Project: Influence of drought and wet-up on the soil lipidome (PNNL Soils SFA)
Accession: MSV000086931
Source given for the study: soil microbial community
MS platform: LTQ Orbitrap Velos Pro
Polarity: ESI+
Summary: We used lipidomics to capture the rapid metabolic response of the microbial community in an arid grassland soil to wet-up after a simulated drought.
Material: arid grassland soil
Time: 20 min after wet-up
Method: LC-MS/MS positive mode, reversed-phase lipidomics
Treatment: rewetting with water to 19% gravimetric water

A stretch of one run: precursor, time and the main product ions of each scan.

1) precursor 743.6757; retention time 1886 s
{666.7943/0.04;667.7330/0.70;674.3966/0.11;675.3886/0.04;685.6763/1.00;724.9086/0.05;725.7557/0.12;726.5782/0.03}

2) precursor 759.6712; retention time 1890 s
{166.1750/0.04;179.1288/0.03;184.0720/0.07;198.1041/0.03;211.2366/0.04;218.1354/0.04;263.2239/0.04;355.2983/0.04;384.3251/1.00;401.3515/0.72;430.3165/0.03;476.2083/0.04;545.6326/0.04;573.4429/0.03;660.5118/0.04;665.5969/0.24;684.3049/0.04;759.6625/0.22}

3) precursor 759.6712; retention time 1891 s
{665.6714/0.33;683.6823/0.43;701.6542/1.00}

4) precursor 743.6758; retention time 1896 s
{667.6464/0.79;674.3367/0.13;675.3859/0.05;684.8130/0.07;685.7097/1.00;724.8732/0.05;725.6432/0.15;726.4343/0.06}

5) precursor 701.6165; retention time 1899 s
{665.6756/0.88;683.0200/0.14;683.6788/1.00;684.4456/0.03}

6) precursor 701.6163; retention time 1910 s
{665.6573/0.85;683.0098/0.14;683.6861/1.00;684.6252/0.03}

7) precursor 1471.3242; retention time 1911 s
{535.6196/0.26;745.6862/0.22;987.3594/0.22;1044.2025/0.24;1060.4890/0.25;1180.1481/0.49;1189.2549/0.28;1200.4958/0.25;1212.8630/0.36;1417.0509/0.35;1425.6648/0.40;1427.1039/0.43;1430.3864/0.29;1435.4675/0.34;1450.4912/0.38;1452.6617/0.42;1453.5171/1.00;1454.2314/0.36}

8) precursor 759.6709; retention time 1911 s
{665.6877/0.29;683.6777/0.48;701.6987/1.00}

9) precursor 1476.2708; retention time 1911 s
{1475.4822/0.01;1475.8071/0.01;1476.2748/1.00}

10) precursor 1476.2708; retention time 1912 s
{1476.7421/1.00}

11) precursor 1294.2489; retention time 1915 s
{554.6201/0.10;609.7588/0.10;610.7576/0.09;629.6671/0.10;646.7252/0.10;701.7657/0.09;702.7501/0.11;703.7061/0.09;720.7407/0.16;721.8427/0.11;737.7650/0.10;738.7471/0.29;739.7430/0.17;1202.4574/0.17;1220.4773/0.24;1258.3657/0.24;1276.3917/1.00;1294.2335/0.18}

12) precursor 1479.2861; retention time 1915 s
{1478.5864/1.00;1479.3578/0.38}
